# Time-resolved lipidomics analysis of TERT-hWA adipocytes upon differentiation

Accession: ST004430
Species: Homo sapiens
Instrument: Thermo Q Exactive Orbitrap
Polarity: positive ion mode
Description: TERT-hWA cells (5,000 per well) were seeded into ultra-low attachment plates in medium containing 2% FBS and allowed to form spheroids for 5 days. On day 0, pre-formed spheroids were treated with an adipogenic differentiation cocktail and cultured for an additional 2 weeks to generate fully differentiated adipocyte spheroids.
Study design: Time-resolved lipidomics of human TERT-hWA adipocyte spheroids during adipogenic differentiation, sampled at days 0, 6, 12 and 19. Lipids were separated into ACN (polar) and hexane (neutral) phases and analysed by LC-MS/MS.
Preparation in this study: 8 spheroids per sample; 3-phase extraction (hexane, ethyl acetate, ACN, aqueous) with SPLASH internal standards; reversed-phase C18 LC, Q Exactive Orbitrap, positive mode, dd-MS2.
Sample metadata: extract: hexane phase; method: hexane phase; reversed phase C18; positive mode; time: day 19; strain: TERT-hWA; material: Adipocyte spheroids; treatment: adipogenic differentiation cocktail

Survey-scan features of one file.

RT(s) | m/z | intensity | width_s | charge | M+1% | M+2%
92 | 292.1503 | 2.7e4 | 160 | - | - | -
92 | 356.9477 | 2.5e4 | 171 | - | - | -
92 | 428.3016 | 2.4e4 | 27 | - | - | -
92 | 275.1242 | 1.5e4 | 70 | - | - | -
92 | 256.0871 | 1.3e4 | 21 | - | - | -
95 | 358.2954 | 5.0e4 | 13 | - | - | -
95 | 313.2375 | 4.0e4 | 13 | - | - | -
95 | 293.1750 | 3.9e4 | 13 | - | - | -
95 | 340.2850 | 3.5e4 | 13 | - | - | -
95 | 306.2640 | 2.7e4 | 11 | - | - | -
95 | 307.1904 | 2.4e4 | 29 | - | - | -
95 | 394.8107 | 2.0e4 | 48 | - | - | -
95 | 328.8201 | 1.9e4 | 78 | - | - | -
95 | 276.8053 | 1.7e4 | 24 | - | - | -
95 | 322.8114 | 1.5e4 | 37 | - | - | -
95 | 268.1394 | 1.4e4 | 24 | - | - | -
95 | 301.2933 | 1.3e4 | 29 | - | - | -
95 | 410.7965 | 1.2e4 | 16 | - | - | -
97 | 573.4088 | 3.4e4 | 11 | - | - | -
97 | 267.9178 | 2.7e4 | 129 | - | - | -
97 | 326.8231 | 2.5e4 | 89 | - | - | -
97 | 330.1703 | 2.2e4 | 24 | - | - | -
100 | 551.3960 | 5.9e4 | 13 | 2 | 68 | -
100 | 372.2749 | 4.9e4 | 19 | - | - | -
100 | 290.2328 | 2.4e4 | 94 | - | - | -
100 | 470.3330 | 2.2e4 | 11 | - | - | -
100 | 634.4533 | 1.4e4 | 11 | - | - | -
102 | 507.3698 | 1.6e5 | 13 | 2 | 46 | -
102 | 529.3830 | 1.1e5 | 13 | 2 | 59 | -
102 | 284.8377 | 3.3e4 | 166 | - | - | -
102 | 448.3194 | 2.6e4 | 11 | - | - | -
102 | 285.2062 | 2.1e4 | 21 | - | - | -
105 | 485.3566 | 2.1e5 | 16 | 2 | 51 | -
105 | 269.2112 | 8.9e4 | 13 | - | - | -
105 | 952.6790 | 3.7e4 | 11 | - | - | -
105 | 426.3069 | 2.7e4 | 21 | - | - | -
105 | 278.2693 | 1.4e4 | 13 | - | - | -
105 | 261.1097 | 1.2e4 | 21 | - | - | -
108 | 312.2301 | 1.4e5 | 13 | - | - | -
108 | 492.3173 | 1.3e5 | 11 | - | - | -
